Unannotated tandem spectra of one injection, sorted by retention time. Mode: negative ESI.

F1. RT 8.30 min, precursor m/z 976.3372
(194.941 33)
(229.047 33)
(259.748 33)
(306.045 33)
(426.005 33)
(628.145 67)
(811.217 67)
(813.263 67)
(861.296 67)
(958.341 100)

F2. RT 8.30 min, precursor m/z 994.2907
(280.028 12)
(628.124 12)
(628.177 25)
(811.169 12)
(811.213 89)
(812.214 25)
(891.185 12)
(976.307 49)
(976.342 37)
(994.284 100)

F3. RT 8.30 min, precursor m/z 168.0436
(78.961 100)

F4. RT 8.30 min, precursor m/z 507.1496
(59.014 3)
(78.961 100)
(141.019 13)
(158.923 3)
(178.975 3)

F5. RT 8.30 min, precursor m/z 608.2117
(59.011 11)
(78.959 7)
(96.973 7)
(122.992 7)
(168.042 100)
(242.078 80)
(284.042 7)
(306.072 7)
(323.034 7)
(425.080 11)

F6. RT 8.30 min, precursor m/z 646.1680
(78.954 4)
(78.961 6)
(96.970 87)
(168.040 14)
(242.076 8)
(262.033 4)
(280.033 100)
(608.059 4)

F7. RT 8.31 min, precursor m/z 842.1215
(96.969 35)
(176.939 14)
(194.943 74)
(280.037 100)
(378.011 28)
(561.077 21)
(646.145 21)
(646.173 21)
(744.098 14)
(744.136 50)

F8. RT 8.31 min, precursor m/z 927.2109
(176.932 27)
(194.945 88)
(280.040 76)
(378.000 27)
(561.067 27)
(646.166 38)
(744.136 100)
(829.172 27)
(829.229 80)
(927.205 27)

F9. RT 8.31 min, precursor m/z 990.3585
(194.945 100)
(280.028 50)
(378.008 50)
(463.104 50)
(744.102 50)
(744.133 100)
(829.233 100)

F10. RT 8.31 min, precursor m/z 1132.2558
(748.101 11)
(766.091 11)
(766.145 22)
(931.128 11)
(931.158 33)
(931.197 32)
(949.128 17)
(949.167 100)
(949.228 22)
(1132.262 79)

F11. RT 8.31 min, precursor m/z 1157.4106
(425.066 27)
(811.221 40)
(914.320 27)
(974.170 27)
(974.266 27)
(994.275 67)
(994.315 27)
(1038.301 27)
(1038.328 27)
(1097.395 100)

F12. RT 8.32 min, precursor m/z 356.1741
(78.960 100)
(96.971 64)
(131.082 98)
(134.048 36)
(135.044 9)
(138.988 9)
(154.943 9)
(156.075 9)
(173.099 27)
(241.163 18)

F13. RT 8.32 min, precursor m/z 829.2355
(96.969 19)
(194.947 3)
(280.033 100)
(445.088 4)
(463.104 8)
(628.159 5)
(646.173 23)
(829.229 5)

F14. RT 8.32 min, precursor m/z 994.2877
(168.045 7)
(194.941 7)
(280.037 100)
(445.076 7)
(628.159 34)
(646.127 14)
(646.166 21)
(811.096 14)
(811.216 86)
(994.297 87)

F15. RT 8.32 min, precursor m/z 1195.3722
(78.960 5)
(280.026 5)
(522.573 5)
(628.142 5)
(646.152 11)
(811.221 16)
(829.213 16)
(829.237 27)
(994.275 27)
(1012.300 100)

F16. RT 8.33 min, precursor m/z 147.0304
(85.031 100)

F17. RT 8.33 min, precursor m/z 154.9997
(59.015 100)
(76.974 5)
(78.959 5)

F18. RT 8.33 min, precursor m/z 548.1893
(78.963 67)
(96.969 33)
(122.986 100)
(168.045 100)
(202.958 67)
(249.169 33)
(262.026 33)
(280.028 33)
(304.898 33)
(530.142 33)

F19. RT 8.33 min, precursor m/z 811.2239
(158.925 9)
(202.946 27)
(202.960 18)
(262.022 18)
(386.016 18)
(445.094 46)
(628.025 9)
(628.166 100)
(811.224 36)

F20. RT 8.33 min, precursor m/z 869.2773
(179.056 2)
(386.016 2)
(445.073 2)
(628.117 2)
(628.152 4)
(706.139 4)
(707.214 4)
(740.182 2)
(861.387 2)
(869.269 100)

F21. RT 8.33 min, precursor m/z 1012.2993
(96.966 9)
(280.028 17)
(463.095 9)
(485.150 9)
(628.159 13)
(646.162 56)
(811.208 29)
(811.265 13)
(829.245 74)
(1012.291 100)

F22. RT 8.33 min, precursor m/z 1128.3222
(280.035 1)
(616.141 1)
(617.342 1)
(646.159 1)
(829.245 2)
(929.251 2)
(929.302 3)
(1110.298 2)
(1124.738 2)
(1128.313 100)

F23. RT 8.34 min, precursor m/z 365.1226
(78.959 80)
(96.970 100)
(138.973 20)
(168.045 20)
(241.012 60)

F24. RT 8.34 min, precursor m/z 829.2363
(78.960 4)
(96.969 21)
(280.035 100)
(281.042 4)
(445.088 8)
(463.065 4)
(463.083 6)
(463.095 8)
(628.145 12)
(646.159 42)

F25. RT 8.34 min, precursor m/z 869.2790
(96.973 3)
(280.037 40)
(463.119 3)
(628.135 3)
(646.145 6)
(646.166 9)
(646.184 3)
(740.174 3)
(829.253 6)
(869.278 100)

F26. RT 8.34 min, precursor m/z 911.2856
(179.056 51)
(323.087 51)
(341.097 34)
(341.113 34)
(467.128 34)
(485.147 86)
(565.041 34)
(748.124 51)
(827.255 100)
(851.231 51)

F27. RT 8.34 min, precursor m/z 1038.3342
(176.941 25)
(485.144 25)
(563.069 25)
(566.254 25)
(827.288 50)
(869.273 100)
(869.290 75)
(911.272 50)
(911.310 50)
(937.274 50)

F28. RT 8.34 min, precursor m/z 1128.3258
(194.947 40)
(869.249 40)
(869.290 40)
(929.217 40)
(929.289 100)
(929.315 60)
(1039.379 40)
(1110.280 40)
(1110.322 40)
(1124.743 40)

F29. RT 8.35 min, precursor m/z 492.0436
(180.067 50)
(211.007 100)
(211.015 100)
(308.982 100)

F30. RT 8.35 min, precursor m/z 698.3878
(698.115 20)
(698.186 20)
(698.371 100)

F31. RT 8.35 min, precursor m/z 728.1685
(96.973 50)
(178.968 25)
(242.940 50)
(280.021 25)
(381.961 25)
(381.977 100)
(425.993 50)
(485.091 75)
(565.034 75)
(698.375 50)

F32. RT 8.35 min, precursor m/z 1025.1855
(194.943 46)
(280.037 28)
(659.045 18)
(744.136 76)
(829.209 28)
(829.237 28)
(842.117 46)
(927.188 100)
(927.226 80)
(1025.172 37)

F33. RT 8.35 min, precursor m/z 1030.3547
(744.132 12)
(848.097 12)
(869.244 12)
(869.265 12)
(911.250 12)
(929.247 37)
(929.281 37)
(929.307 100)
(930.296 24)
(971.172 24)

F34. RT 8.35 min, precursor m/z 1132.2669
(748.112 18)
(766.094 12)
(766.129 18)
(929.229 6)
(931.171 44)
(949.197 54)
(950.159 6)
(1114.151 6)
(1114.272 18)
(1132.267 100)

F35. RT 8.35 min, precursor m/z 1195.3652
(194.943 5)
(628.156 5)
(646.180 5)
(811.233 7)
(811.249 5)
(829.225 16)
(829.241 5)
(994.288 16)
(1012.291 39)
(1195.354 100)

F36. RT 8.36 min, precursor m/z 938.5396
(143.039 6)
(290.961 6)
(390.027 6)
(756.028 6)
(841.050 6)
(938.535 100)

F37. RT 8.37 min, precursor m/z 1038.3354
(176.923 3)
(672.205 6)
(811.217 6)
(842.073 6)
(937.274 9)
(937.300 6)
(938.492 6)
(938.522 9)
(1020.323 6)
(1038.328 100)

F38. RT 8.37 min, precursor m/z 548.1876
(78.963 50)
(96.972 50)
(122.987 100)
(128.037 17)
(168.038 84)
(202.950 34)
(262.090 17)
(280.030 50)
(306.043 34)

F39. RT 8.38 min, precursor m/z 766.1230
(96.967 20)
(216.931 87)
(280.033 49)
(381.985 39)
(399.988 54)
(400.017 30)
(565.038 39)
(583.059 100)
(583.083 49)
(766.122 20)

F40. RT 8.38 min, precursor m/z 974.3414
(306.045 14)
(425.077 21)
(445.085 14)
(583.052 21)
(628.152 100)
(672.198 14)
(731.229 14)
(811.209 73)
(855.245 35)
(914.320 46)

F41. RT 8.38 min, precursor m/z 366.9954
(74.007 100)
(78.961 50)
(86.024 50)
(86.030 25)
(96.967 25)
(111.012 75)
(117.017 25)
(128.034 75)
(151.980 25)
(171.081 50)

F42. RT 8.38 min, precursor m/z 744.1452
(96.972 11)
(176.938 19)
(194.943 100)
(280.030 40)
(359.993 6)
(378.006 14)
(378.022 6)
(378.033 8)
(463.089 6)
(646.156 9)

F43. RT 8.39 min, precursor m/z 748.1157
(176.930 14)
(194.945 27)
(280.033 21)
(378.003 7)
(381.963 14)
(381.977 27)
(547.001 7)
(547.037 7)
(565.041 100)
(657.214 7)

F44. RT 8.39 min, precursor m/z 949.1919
(399.991 13)
(565.045 33)
(583.059 47)
(748.086 33)
(748.109 26)
(748.151 20)
(766.056 13)
(766.067 13)
(766.079 26)
(766.122 100)

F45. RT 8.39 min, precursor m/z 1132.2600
(565.051 15)
(583.032 7)
(748.097 22)
(748.113 22)
(766.102 15)
(766.137 29)
(931.150 15)
(931.184 36)
(949.146 22)
(949.167 100)

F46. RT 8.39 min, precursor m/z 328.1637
(78.959 9)
(100.983 4)
(111.006 4)
(118.952 19)
(145.102 100)
(266.045 4)

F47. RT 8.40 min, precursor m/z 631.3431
(122.983 7)
(145.103 35)
(145.108 7)
(204.983 7)
(384.180 28)
(428.209 28)
(448.016 14)
(587.314 35)
(587.328 35)
(631.344 100)

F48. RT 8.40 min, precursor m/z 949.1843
(216.926 9)
(280.040 9)
(565.035 24)
(583.066 33)
(631.329 9)
(748.117 47)
(766.118 100)
(767.137 9)
(931.184 9)
(949.176 56)

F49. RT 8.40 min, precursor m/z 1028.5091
(96.970 5)
(540.030 5)
(723.102 5)
(748.113 5)
(844.921 5)
(845.150 5)
(930.194 10)
(931.201 10)
(991.893 15)
(1028.513 100)

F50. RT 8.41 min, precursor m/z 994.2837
(153.070 14)
(194.947 28)
(628.054 14)
(628.131 14)
(628.156 42)
(628.184 28)
(811.105 28)
(811.185 42)
(811.221 78)
(994.284 100)

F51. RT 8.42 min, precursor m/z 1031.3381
(96.972 1)
(194.953 2)
(770.121 2)
(788.123 2)
(848.118 2)
(849.047 1)
(849.125 1)
(971.146 3)
(971.181 4)
(1031.331 100)

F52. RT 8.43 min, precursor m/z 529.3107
(184.073 7)
(201.100 26)
(346.043 7)
(512.274 7)
(529.314 100)

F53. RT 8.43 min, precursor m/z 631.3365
(346.048 14)
(384.185 41)
(428.211 14)
(498.238 14)
(529.307 76)
(529.323 27)
(587.314 55)
(613.315 14)
(631.343 100)

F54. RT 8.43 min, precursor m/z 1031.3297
(159.031 33)
(194.937 33)
(587.300 33)
(631.346 100)
(788.059 33)
(788.095 33)
(849.050 33)
(953.144 33)
(971.179 100)
(972.178 67)

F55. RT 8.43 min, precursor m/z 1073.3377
(341.107 4)
(467.143 4)
(485.149 7)
(503.162 7)
(575.179 7)
(647.187 7)
(989.304 20)
(990.308 5)
(1031.316 5)
(1073.327 100)

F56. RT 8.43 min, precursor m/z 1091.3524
(341.115 2)
(503.165 3)
(647.187 3)
(989.318 9)
(989.349 6)
(1031.339 51)
(1032.327 11)
(1073.327 39)
(1074.331 6)
(1091.341 100)

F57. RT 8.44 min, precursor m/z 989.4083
(161.043 7)
(341.104 10)
(413.122 10)
(467.134 13)
(485.143 39)
(503.153 10)
(503.178 7)
(575.186 7)
(647.184 7)
(989.406 100)

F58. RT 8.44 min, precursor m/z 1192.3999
(485.137 5)
(989.335 5)
(1009.118 5)
(1031.285 5)
(1073.345 8)
(1091.341 100)
(1092.302 8)
(1092.326 11)
(1132.246 5)
(1192.386 13)

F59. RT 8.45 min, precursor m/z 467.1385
(71.017 67)
(96.967 33)
(119.038 100)
(125.023 67)
(128.032 100)
(162.018 33)
(175.016 33)
(179.048 33)
(221.073 33)
(304.060 67)

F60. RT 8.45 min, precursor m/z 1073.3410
(125.022 3)
(161.038 3)
(221.068 3)
(323.097 3)
(485.153 6)
(575.173 6)
(647.206 9)
(989.275 12)
(989.319 22)
(1073.333 100)

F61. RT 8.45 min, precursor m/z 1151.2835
(96.966 10)
(176.934 10)
(194.947 10)
(280.035 30)
(967.956 10)
(1073.314 20)
(1091.097 20)
(1091.343 56)
(1091.394 20)
(1151.292 100)

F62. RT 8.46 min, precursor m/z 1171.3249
(194.947 100)
(970.008 100)
(1073.227 100)
(1073.259 100)
(1151.244 100)
(1153.061 100)
(1153.190 100)
(1153.219 100)

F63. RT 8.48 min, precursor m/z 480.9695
(128.034 25)
(143.044 15)
(158.923 15)
(160.003 15)
(253.045 15)
(272.084 26)
(304.067 20)
(306.072 51)
(332.926 20)
(444.946 100)

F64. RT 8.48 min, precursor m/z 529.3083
(78.960 5)
(96.969 8)
(127.045 3)
(141.018 5)
(201.094 19)
(216.135 5)
(346.056 10)
(352.000 8)
(512.272 5)
(529.305 100)

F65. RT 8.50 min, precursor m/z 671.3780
(184.980 3)
(194.939 3)
(306.065 3)
(327.159 3)
(343.213 3)
(627.209 3)
(653.251 3)
(662.354 3)
(669.269 7)
(671.371 100)

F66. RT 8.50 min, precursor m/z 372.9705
(43.001 5)
(59.018 16)
(67.022 10)
(78.958 10)
(96.969 10)
(111.009 100)
(112.039 10)
(155.010 10)
(155.024 10)
(198.952 16)

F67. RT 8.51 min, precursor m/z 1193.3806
(194.943 1)
(485.194 4)
(678.771 1)
(1010.134 1)
(1092.351 1)
(1096.242 1)
(1133.350 1)
(1189.580 3)
(1189.643 1)
(1193.373 100)

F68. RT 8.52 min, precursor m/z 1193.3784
(1010.178 1)
(1092.365 1)
(1095.144 1)
(1133.114 1)
(1133.355 1)
(1189.576 1)
(1189.609 1)
(1189.643 1)
(1193.378 100)

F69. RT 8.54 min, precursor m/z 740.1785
(155.048 6)
(356.841 6)
(401.128 6)
(433.102 6)
(435.096 6)
(435.114 6)
(467.071 6)
(611.147 18)
(706.304 12)
(740.179 100)

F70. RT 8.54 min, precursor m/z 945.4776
(173.103 4)
(194.951 4)
(726.935 4)
(744.950 7)
(744.977 7)
(850.986 4)
(942.491 4)
(945.470 100)

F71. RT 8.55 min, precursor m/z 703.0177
(154.058 6)
(216.916 6)
(216.929 6)
(238.888 6)
(300.859 6)
(318.878 59)
(323.075 6)
(336.855 6)
(336.896 100)
(519.949 26)

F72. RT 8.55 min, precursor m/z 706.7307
(125.025 42)
(161.043 32)
(179.060 100)
(323.093 42)
(341.108 42)
(341.121 32)
(383.129 32)
(443.140 32)
(503.157 32)
(596.192 64)

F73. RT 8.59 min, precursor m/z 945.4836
(96.966 33)
(96.976 33)
(194.939 33)
(485.184 67)
(485.206 100)
(744.961 33)
(745.022 33)
(762.707 33)
(762.990 33)
(813.423 33)

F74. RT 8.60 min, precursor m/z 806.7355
(62.965 5)
(78.963 28)
(96.969 100)
(467.137 5)
(601.149 7)
(726.207 9)
(737.234 7)
(747.210 17)
(756.228 7)
(756.711 7)

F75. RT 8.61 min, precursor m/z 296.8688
(78.959 74)
(96.970 100)
(111.007 85)
(111.028 28)
(122.967 44)
(140.976 85)
(155.013 17)
(217.024 12)
(260.954 12)
(278.863 19)

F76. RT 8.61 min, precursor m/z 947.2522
(78.956 34)
(96.969 100)
(176.928 34)
(194.943 100)
(280.031 100)
(485.147 66)
(581.889 34)
(745.805 34)
(763.957 34)
(897.194 66)

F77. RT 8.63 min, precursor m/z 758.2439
(323.103 7)
(341.095 9)
(341.110 5)
(485.144 5)
(515.298 5)
(596.181 5)
(677.216 22)
(677.706 12)
(678.229 7)
(758.247 100)

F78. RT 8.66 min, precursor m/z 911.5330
(96.966 2)
(176.939 3)
(362.976 2)
(447.062 2)
(447.085 2)
(547.033 2)
(565.054 3)
(728.940 3)
(769.723 3)
(911.526 100)

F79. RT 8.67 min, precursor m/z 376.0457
(59.015 34)
(74.026 34)
(78.960 100)
(96.013 34)
(96.970 66)
(112.038 100)
(128.032 34)
(145.061 100)
(154.066 34)
(257.051 66)

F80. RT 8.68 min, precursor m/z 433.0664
(146.010 54)
(257.037 27)
(258.915 27)
(262.063 27)
(280.072 100)
(296.057 27)
(314.061 54)
(346.014 41)
(346.038 41)
(433.064 88)

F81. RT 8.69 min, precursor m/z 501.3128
(50.061 33)
(78.959 33)
(96.970 33)
(128.042 33)
(155.083 33)
(184.976 33)
(270.138 67)
(270.150 67)
(300.861 67)
(318.878 100)

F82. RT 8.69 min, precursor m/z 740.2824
(155.045 10)
(272.070 10)
(306.070 10)
(356.854 10)
(401.136 10)
(611.143 20)
(706.311 30)
(722.184 20)
(722.203 20)
(740.289 100)

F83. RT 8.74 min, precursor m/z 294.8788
(67.019 10)
(85.029 4)
(111.009 100)
(136.987 4)
(138.988 3)
(154.999 11)
(199.003 6)

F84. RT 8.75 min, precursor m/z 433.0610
(78.959 20)
(183.009 33)
(257.046 20)
(262.058 27)
(280.077 100)
(296.050 20)
(312.942 20)
(314.059 33)
(346.030 20)
(433.058 51)

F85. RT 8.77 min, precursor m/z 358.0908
(59.012 100)
(78.958 67)
(96.974 100)
(120.014 33)
(128.034 33)
(134.045 33)
(138.981 33)
(158.919 33)
(174.947 67)
(223.053 67)

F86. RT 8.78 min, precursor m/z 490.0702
(59.010 33)
(78.959 67)
(96.967 33)
(134.051 33)
(166.972 67)
(191.014 33)
(242.872 33)
(262.061 67)
(410.084 100)
(490.074 67)

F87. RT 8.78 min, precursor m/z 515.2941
(70.032 3)
(114.016 9)
(131.045 12)
(201.134 6)
(215.150 9)
(382.252 16)
(400.236 6)
(400.267 78)
(497.273 6)
(515.288 100)

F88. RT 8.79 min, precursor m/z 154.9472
(59.015 100)
(76.969 9)

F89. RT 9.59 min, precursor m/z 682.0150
(60.995 81)
(61.990 9)
(261.131 9)
(493.991 59)
(498.794 9)
(540.013 11)
(555.998 100)
(557.995 11)
(638.022 11)
(682.006 9)

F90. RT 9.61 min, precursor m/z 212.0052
(93.045 52)
(132.044 100)

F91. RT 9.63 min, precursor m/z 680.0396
(59.014 12)
(555.999 100)
(557.000 3)

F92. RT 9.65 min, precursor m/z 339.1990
(43.001 6)
(59.015 13)
(59.019 6)
(61.988 16)
(78.961 23)
(96.971 13)
(154.063 9)
(276.884 13)
(302.845 13)
(339.195 100)

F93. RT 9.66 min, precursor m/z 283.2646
(43.001 12)
(59.010 6)
(61.987 12)
(78.959 34)
(84.045 12)
(95.975 6)
(96.971 6)
(134.038 6)
(154.063 24)
(283.261 100)

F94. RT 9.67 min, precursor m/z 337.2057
(43.000 80)
(59.015 40)
(78.961 40)
(96.958 60)
(96.969 40)
(111.009 100)
(198.922 40)
(258.917 60)
(274.881 100)
(318.880 60)

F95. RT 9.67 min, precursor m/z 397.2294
(78.960 100)
(96.960 67)
(134.053 33)
(173.101 33)
(222.919 33)
(232.929 33)
(258.874 33)
(278.877 33)
(280.908 33)
(337.215 67)

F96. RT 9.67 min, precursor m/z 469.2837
(96.955 50)
(141.021 50)
(154.059 50)
(282.892 50)
(294.068 50)
(349.021 50)
(397.211 100)

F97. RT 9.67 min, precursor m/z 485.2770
(78.960 32)
(145.095 11)
(242.883 11)
(302.870 11)
(368.979 11)
(384.816 11)
(384.901 11)
(485.273 100)

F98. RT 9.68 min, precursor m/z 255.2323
(78.956 50)
(80.912 100)
(131.090 100)
(154.943 100)
(156.929 50)
(218.886 50)

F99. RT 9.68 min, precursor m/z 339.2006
(43.000 6)
(59.017 6)
(61.989 17)
(78.960 17)
(96.963 12)
(100.932 6)
(154.061 6)
(183.005 12)
(257.921 12)
(339.202 100)

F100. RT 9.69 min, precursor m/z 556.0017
(321.125 1)
(360.870 1)
(393.932 1)
(393.969 5)
(456.007 1)
(475.992 6)
(494.004 1)
(535.994 5)
(554.264 2)
(556.002 100)

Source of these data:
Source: Homo sapiens
MS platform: ABI Sciex 6600 TripleTOF
Sample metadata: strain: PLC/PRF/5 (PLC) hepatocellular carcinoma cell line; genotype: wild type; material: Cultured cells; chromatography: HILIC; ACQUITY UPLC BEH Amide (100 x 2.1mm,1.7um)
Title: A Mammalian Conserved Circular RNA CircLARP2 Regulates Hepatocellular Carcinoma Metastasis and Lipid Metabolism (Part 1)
